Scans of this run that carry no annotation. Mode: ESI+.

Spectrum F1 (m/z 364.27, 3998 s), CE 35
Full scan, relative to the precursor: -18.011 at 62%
346.3239 999
347.1817 782
344.8359 545
328.7193 464
355.3903 408
211.1673 368
315.2019 325
196.8598 312
305.0847 312
201.0595 187
326.2056 177
257.1240 164
108.9048 160
333.1843 134
227.2302 121
207.0021 108
232.0104 89
148.8527 76
168.9151 64

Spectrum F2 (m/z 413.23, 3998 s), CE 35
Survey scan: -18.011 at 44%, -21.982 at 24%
395.2372 999
269.1801 620
327.2742 554
314.8529 538
189.1528 465
251.1563 445
325.3245 434
297.3606 430
367.2144 408
214.9942 393
311.2699 369
301.2574 329
221.2252 313
283.2440 261
331.1004 214
241.1967 214
282.3176 182
383.1230 182
139.0836 156
255.2842 147
177.9277 104
218.0981 103

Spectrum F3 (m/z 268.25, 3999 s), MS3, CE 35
212.1318 999
252.3699 32
65.9206 10
166.3057 10

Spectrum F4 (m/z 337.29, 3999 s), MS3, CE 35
319.2776 999
243.1715 368
249.0002 239
301.4363 224
265.4507 142
161.2847 116
269.4340 115
181.1082 111
219.1763 98
177.0924 96
185.1057 85
291.1303 83
135.0157 68
147.1951 65
309.4102 55
179.1539 55
261.2165 52
239.1274 47
115.1896 35
267.0861 33
122.2106 30
200.8515 27

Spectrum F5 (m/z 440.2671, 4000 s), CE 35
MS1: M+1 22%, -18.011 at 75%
277.2834 999
363.1106 860
422.2666 617
392.7667 555
285.2383 485
317.1725 400
342.7497 380
380.3051 354
405.3089 344
297.3324 319
370.6897 279

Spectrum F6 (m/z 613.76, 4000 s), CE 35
554.0679 999
527.2075 938
568.8793 848
339.2648 506
596.2373 471
595.3722 405
578.1994 276
465.1793 182

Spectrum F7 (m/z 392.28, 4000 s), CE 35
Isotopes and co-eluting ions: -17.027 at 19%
375.0573 999
374.0428 920
360.8420 585
273.3239 525
249.3148 403
166.9435 357
329.6711 282
191.1436 213
311.0767 170
150.1393 111

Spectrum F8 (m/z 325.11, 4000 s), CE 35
268.1633 999
269.2275 852
307.1855 361
288.9644 225
223.0988 63
212.2233 52
234.9614 37
296.2561 32
229.0249 31
281.2578 27
265.3016 27
189.1262 23
308.2457 20
125.1297 17
293.1756 16

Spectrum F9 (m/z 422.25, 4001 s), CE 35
335.1313 999
146.8486 902
403.6848 665
355.1536 536
278.0447 533
387.0206 530
285.1755 497
405.2057 494
369.2983 425
412.8562 408
297.0398 383
376.3742 380
327.2345 322
319.6933 270
143.1115 269
163.1855 263
390.9990 243
267.1646 222
373.3053 199
235.1762 194
363.3994 193
255.2472 117

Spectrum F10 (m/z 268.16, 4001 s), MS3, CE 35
212.0970 999
251.9207 100
130.6540 43
225.3002 17
148.8705 11

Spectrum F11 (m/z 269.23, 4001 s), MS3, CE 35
213.1766 999
212.0400 251
184.1709 66
157.0515 33

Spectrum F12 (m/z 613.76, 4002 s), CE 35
451.2785 999
595.2496 776
563.8458 775
524.3098 308
596.1429 258
271.8711 255
326.2634 231
433.2401 225
577.2278 206
356.2894 198
509.0792 177
468.7986 152
309.2316 128
263.7816 112
549.2178 71

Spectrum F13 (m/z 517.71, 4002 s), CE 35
499.1430 999
433.1947 826
481.3766 595
267.1981 553
404.9800 534
450.7651 533
500.4423 411
387.3455 350
297.2234 325

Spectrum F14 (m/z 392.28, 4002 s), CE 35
374.2613 999
150.0639 701
375.2570 694
149.0669 596
223.2146 586
197.1075 515
357.1009 510
361.2726 508
342.9826 478
216.9227 342
279.7737 327
356.2053 279
260.9359 264
222.1436 263
168.0808 201
212.8882 185

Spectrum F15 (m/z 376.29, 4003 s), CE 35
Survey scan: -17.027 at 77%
358.8357 999
341.0540 676
327.2427 380
286.8530 298
291.3124 274
251.0660 248
217.1981 238
209.2265 231
331.0562 219
141.0338 198
298.1340 192
127.0527 183
357.9940 178
255.2703 132
295.2703 132
269.2675 124
139.1228 118
286.1787 107
322.3212 104
245.9835 96
223.0160 88
341.7699 83

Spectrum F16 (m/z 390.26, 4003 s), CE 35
341.2771 999
355.1538 329
373.1513 147
358.8841 127
295.0843 81
294.0646 64
323.3711 62
196.9510 46
300.0418 42
273.2974 32
287.0941 27
260.7577 25
337.2490 24
211.1544 23
285.2405 22
313.1060 21
309.0610 21
349.0506 19
147.1847 19
114.9695 19
263.2592 15
363.1183 15

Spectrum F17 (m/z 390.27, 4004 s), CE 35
341.3461 999
355.1952 757
373.0400 430
359.1715 350
372.2883 236
282.9744 74
345.2242 62
337.4175 57
240.9282 55
140.1547 52
179.1017 45
316.3898 44
236.0810 38
244.9395 37
243.8105 36
159.8243 34
330.3843 34
169.1488 29
235.1487 28
116.8376 24
349.4172 23
165.1684 21

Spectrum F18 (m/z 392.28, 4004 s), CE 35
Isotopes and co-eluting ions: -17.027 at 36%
374.2238 999
280.1487 964
149.1538 775
383.7498 734
342.8155 633
375.2430 583
346.9126 445
344.8549 414
361.4028 354
199.0536 352
155.1911 330
340.8612 283
168.1628 269
356.9998 254
205.1515 253
243.9343 228
310.9579 214
290.1801 206
141.0468 185
278.7592 179
211.2461 169
134.9450 141

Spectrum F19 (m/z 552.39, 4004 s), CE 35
490.0253 999
546.7603 930
485.2772 917
438.1757 691
396.0228 575
506.2944 453
483.9297 431
449.0604 357
441.3125 284

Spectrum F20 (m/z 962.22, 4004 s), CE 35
944.5709 999

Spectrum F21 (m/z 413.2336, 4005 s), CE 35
395.3415 999
331.7819 407
377.3375 217
325.1442 183
254.3160 125
269.2911 117
277.3223 114
212.1905 109
311.3464 100
255.0631 91
324.1125 85
299.0901 84
161.1149 62
168.7988 56
393.1212 56
228.9766 47
206.0399 46
370.3608 42
225.8909 42
309.0353 41
339.1930 39
348.7080 39

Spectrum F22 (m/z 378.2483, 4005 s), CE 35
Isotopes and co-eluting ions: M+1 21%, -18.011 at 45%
360.1532 999
361.1211 382
328.7981 235
166.9591 158
257.9207 157
135.0246 148
138.9460 135
201.2360 122
343.1141 121
324.9717 113
159.1248 102
181.0561 99
288.8181 96
164.9348 83
199.0801 82
233.2229 76
288.0092 74
137.0189 67
168.9832 64
315.2263 60
350.3657 57
318.0829 53

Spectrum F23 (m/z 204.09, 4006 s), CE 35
143.9557 999
167.9881 800
185.9552 535
113.9375 494
126.0055 428
137.9932 204
155.9594 166
127.0490 120
95.9091 113
144.9631 57
162.1248 45
150.0798 26
187.0048 19
98.8785 17
173.9700 13
109.9047 12
163.1283 11

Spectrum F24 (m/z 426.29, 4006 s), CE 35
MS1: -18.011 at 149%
408.4814 999
385.7218 776
390.9895 606
416.6792 409
283.6999 171
390.2893 137
269.2953 110
366.7307 98
273.2571 82
138.9287 54

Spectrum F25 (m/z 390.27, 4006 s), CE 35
341.2944 999
355.1997 573
373.1737 226
337.2745 107
314.2782 83
354.0616 78
344.3356 71
284.7556 54
125.0466 53
326.7401 42
243.2831 40
224.7611 39
147.1579 34
255.2276 32
229.2372 29
295.1296 28
325.8070 26
302.2750 22
287.2112 12
357.9632 11

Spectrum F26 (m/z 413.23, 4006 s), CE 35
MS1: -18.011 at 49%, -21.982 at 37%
395.3032 999
301.1476 170
404.2665 154
243.0983 137
353.3575 130
367.2669 129
325.3898 115
254.9568 113
315.2766 98
311.1767 94
313.0304 83
310.2561 63
354.8309 61
291.1191 54
377.3717 52
339.1573 50
257.2400 46
297.2160 41
221.1565 39
299.1427 39
321.2160 36
236.9361 35

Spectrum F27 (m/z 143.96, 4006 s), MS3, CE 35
126.0397 999
82.9966 13

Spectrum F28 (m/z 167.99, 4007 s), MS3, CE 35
125.9870 999
110.0664 988
150.0574 656
108.9178 277
127.0124 146
93.9808 109
137.7661 98
108.0907 95

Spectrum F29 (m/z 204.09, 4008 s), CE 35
167.9500 999
143.9613 754
186.0526 541
113.9729 353
125.9949 345
156.0423 277
138.0944 246
162.0679 100
95.9274 95
144.9795 59
150.0014 39
97.0139 34
187.0574 25
114.9347 22
84.8959 21
110.1070 14
121.9723 14
175.9130 13
162.9353 13

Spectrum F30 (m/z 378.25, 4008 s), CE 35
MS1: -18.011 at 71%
360.2843 999
361.0681 841
255.2892 821
145.0450 719
197.1472 655
273.1631 598
123.1444 551
342.8097 530
146.8261 483
151.1935 454
322.3596 439
168.9761 412
248.0135 407
295.0035 382
179.1539 361
121.1366 359
289.1352 359
118.9947 316
346.6552 305
289.7370 258
311.1877 227
133.0131 181

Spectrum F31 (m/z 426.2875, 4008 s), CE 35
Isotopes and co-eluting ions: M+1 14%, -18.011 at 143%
408.2554 999
357.1448 702
377.4359 569
391.1367 538
409.4185 534
220.8316 151
312.9925 133
281.3100 124
216.2118 94

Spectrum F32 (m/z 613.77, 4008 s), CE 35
596.1307 999
595.3323 887
536.8205 752
426.1132 723
516.0135 621
496.1179 577
295.2646 523
577.4031 459
227.2375 364
531.2980 254
516.9894 210
411.2714 206
512.4453 183
503.1922 183
181.8496 154
507.2260 131
242.2010 109
542.7292 108

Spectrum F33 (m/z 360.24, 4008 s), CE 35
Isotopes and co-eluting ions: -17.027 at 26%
343.2119 999
324.7967 888
289.2152 376
307.2813 355
213.2073 337
271.2399 315
341.3568 302
329.2796 270
141.0814 248
207.1824 232
269.1096 203
332.9923 203
332.2360 199
132.9127 175
257.1367 113
266.9737 109
285.9022 92
233.1425 80
310.6625 71
283.0249 65
288.3150 50

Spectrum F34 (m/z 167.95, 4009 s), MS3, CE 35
109.8950 999
125.8484 393
150.0309 171
107.9464 122
137.9008 89

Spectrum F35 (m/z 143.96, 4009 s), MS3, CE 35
126.0236 999

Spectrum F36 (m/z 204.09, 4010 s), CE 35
143.9880 999
167.9481 839
114.0159 484
126.0434 456
186.0342 416
138.1703 219
162.0443 161
156.1257 115
169.0910 55
110.0708 48
95.9461 38
96.9333 32
149.8306 30
127.0476 16
144.9646 15

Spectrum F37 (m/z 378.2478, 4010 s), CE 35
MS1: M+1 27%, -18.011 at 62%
360.2596 999
342.7916 764
361.0846 679
145.0946 217
271.1132 143
126.8545 130
149.0561 126
152.9863 112
308.0375 105
233.1792 104
221.2362 103
131.0717 101
289.3286 72
304.1641 70
178.9487 66
137.0578 66
150.9482 59
318.3074 55
133.0078 54
216.8212 54
215.2207 54
155.0110 51

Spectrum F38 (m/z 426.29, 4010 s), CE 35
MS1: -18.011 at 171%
408.0790 999
382.0636 732
248.9435 399
411.2332 335
367.2679 314
201.1309 227

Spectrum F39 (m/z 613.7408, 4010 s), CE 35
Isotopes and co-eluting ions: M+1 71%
525.7149 999
476.1789 731
577.4327 711
595.3064 681
464.4798 507
527.5982 452
547.2039 443
334.6881 346

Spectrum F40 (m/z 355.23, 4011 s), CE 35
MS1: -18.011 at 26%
337.2371 999
313.7908 210
274.1069 68
319.2028 58
313.1208 53
225.1417 38
327.2901 38
295.2087 32
223.0266 27
243.2909 27
278.9059 26
309.0825 24
211.1894 19
267.1821 18
294.3474 17
297.3044 15
195.0454 14
190.9939 12
118.9710 11
161.2090 11
249.1327 10

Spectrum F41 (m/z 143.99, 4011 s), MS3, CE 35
125.9185 999
113.5296 18

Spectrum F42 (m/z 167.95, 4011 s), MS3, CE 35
125.9655 999
149.9321 532
109.9932 399
138.0016 186
121.5596 116
124.9511 89
97.9545 74
150.9572 71
107.6310 38

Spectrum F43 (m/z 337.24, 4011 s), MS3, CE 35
319.2690 999
309.5004 217
239.1687 210
301.4738 125
158.9431 94
243.2511 92
128.9635 79
251.3938 72
146.6832 69
219.5828 69
231.0603 66
267.5231 65
291.1393 62
305.0518 61
120.9198 55
207.4229 48
253.2170 46
223.0992 42
259.1984 42
133.0738 36
237.1153 32
261.1827 29

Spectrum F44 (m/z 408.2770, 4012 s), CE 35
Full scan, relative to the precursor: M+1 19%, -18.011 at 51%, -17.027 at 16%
390.7010 999
391.3975 480
359.0804 335
361.3694 240
148.9384 153
372.3196 148
337.0098 90
201.2137 82
350.1146 74
172.9890 65
341.4066 65
155.0489 59
366.1911 57
139.0842 52
377.1203 49
355.2419 41
141.0464 41
197.2185 41
356.9108 34

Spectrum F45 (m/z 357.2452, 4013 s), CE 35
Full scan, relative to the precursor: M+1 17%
339.2480 999
321.3380 153
279.2843 30
245.2955 29
283.2089 19
163.0650 14
188.9609 13
346.2094 13
229.0751 12
310.9842 11
200.1938 11

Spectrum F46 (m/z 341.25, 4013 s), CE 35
323.3080 999
120.9557 46
180.9811 36
142.9915 33
285.2162 32
173.0491 28
175.1049 26
124.9907 25
135.1381 23
282.3153 22
280.9875 21
108.9757 20
183.2249 20
279.0985 17
146.9861 14
159.1426 13
230.9856 12
294.8707 12
227.1169 12
237.2183 12
209.1415 11
148.9235 10

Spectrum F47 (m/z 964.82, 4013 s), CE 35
518.0516 999
928.6927 286
626.9654 274
443.7705 164

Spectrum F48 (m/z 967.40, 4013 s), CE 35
949.4916 999
755.4590 363
921.8672 189

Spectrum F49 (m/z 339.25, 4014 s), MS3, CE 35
321.2885 999
303.5181 96
92.0882 69
135.0604 69
229.1860 67
211.3887 58
151.3478 53
283.3711 53
245.3054 47
188.9709 35
293.3442 27
163.6163 27
171.0305 27
185.1628 27
197.4639 26
231.1118 25
187.1105 23
297.2017 21
240.9128 17

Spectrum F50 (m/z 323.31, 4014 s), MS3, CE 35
305.1678 999
183.1127 545
181.0974 465
244.9684 431
227.1800 357
149.2529 320
295.1645 304
157.1440 216
146.7379 181
197.1802 179
293.2379 159
204.8141 133
195.3865 126
277.2985 124
177.0080 106
133.1138 106
251.8619 93

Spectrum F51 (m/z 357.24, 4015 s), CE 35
339.2542 999
321.1202 135
244.9093 26
222.8113 22
203.1642 19
327.2990 13
254.9990 13
325.1258 12

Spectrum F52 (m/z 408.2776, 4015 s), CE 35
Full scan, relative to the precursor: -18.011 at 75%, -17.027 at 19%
262.1915 999
323.3387 814
253.0996 547
239.2896 544
372.8236 540
347.8454 436
256.9413 421
311.9594 410
139.0279 396
393.3945 288

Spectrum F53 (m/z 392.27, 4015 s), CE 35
343.3477 999
148.9747 802
374.0759 562
357.0485 380
153.0982 309
279.3130 211
149.9395 202
204.1509 189
127.0903 149
374.9870 122
147.0430 87
247.0231 74
336.9506 74
353.9687 71
280.1754 67

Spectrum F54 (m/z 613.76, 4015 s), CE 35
536.1853 999
327.3627 782
424.9398 595
595.0125 352

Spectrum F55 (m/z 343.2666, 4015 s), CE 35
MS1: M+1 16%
325.3134 999
307.2348 71
240.2604 35
262.0432 26
239.1316 19
298.9656 18
302.2050 17
223.0132 17
309.3356 16
326.2890 16
255.0051 12
269.2544 12

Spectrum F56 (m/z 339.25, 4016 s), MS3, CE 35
321.3490 999
245.3939 78
303.4606 71
311.5528 57
292.8097 49
134.7420 49
106.8435 48
189.1052 47
163.2025 45
161.2505 39
203.1332 36
237.1129 35
217.0854 33
121.0962 31
263.2005 31
140.9275 29
113.0922 22
173.0763 16

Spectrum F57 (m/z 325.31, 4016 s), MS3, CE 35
307.0951 999
251.3848 616
149.2873 528
110.9686 485
247.1974 481
145.0930 371
157.0114 355
185.0876 278

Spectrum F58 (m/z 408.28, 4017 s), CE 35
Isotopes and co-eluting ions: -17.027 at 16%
391.2660 999
295.2443 451
183.0047 381
271.2031 216
359.3288 205
122.8304 199
259.1057 196
286.9037 157
304.8136 149
255.1801 132
257.0718 115
342.7753 115
199.1176 115
313.2431 90

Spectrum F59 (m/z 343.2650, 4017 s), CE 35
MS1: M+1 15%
325.3344 999
308.1956 51
269.1367 43
229.0905 31
316.1699 27
306.2626 25
173.1098 20
191.7864 19
210.2263 13
110.9148 12

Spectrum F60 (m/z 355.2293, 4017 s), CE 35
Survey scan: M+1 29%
339.3775 999
321.1956 86
172.2213 24
316.0373 12

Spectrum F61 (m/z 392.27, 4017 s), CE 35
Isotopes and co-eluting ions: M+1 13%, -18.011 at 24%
149.9445 999
362.0278 934
357.0080 574
167.1048 543
291.9777 528
201.0877 512
189.1492 490
374.1525 452
366.3730 309
260.3120 280
195.0105 201
343.1502 201
148.9415 190
334.2597 160

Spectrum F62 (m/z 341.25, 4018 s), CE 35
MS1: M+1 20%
323.3955 999
305.2535 58
322.7728 48
246.9980 35
267.1771 31
295.2234 29
211.1934 25
311.1976 22
201.1810 17
195.0949 17
285.2741 16
176.8832 14
121.1157 13
131.1229 12
169.0279 12
283.2331 12
149.0678 12
275.0941 12
259.2682 11
277.2831 10
173.1446 10

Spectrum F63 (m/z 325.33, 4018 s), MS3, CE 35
307.2733 999
247.3712 421
181.2029 176
271.3193 170
157.1736 166
204.9836 147
224.8555 115
213.2111 114
125.2036 82
289.2169 72
135.0577 56
185.4238 54
115.0083 45
160.9436 43
169.2275 43
183.1761 36
143.0841 28
281.2949 28
155.2601 26
277.1396 22

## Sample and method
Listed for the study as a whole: food metagenome, blank sample
Instrument: LTQ-FT (Thermo Fisher Scientific)
Sample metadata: food: Lactic acid bacteria beverages; organism: food metagenome
Project: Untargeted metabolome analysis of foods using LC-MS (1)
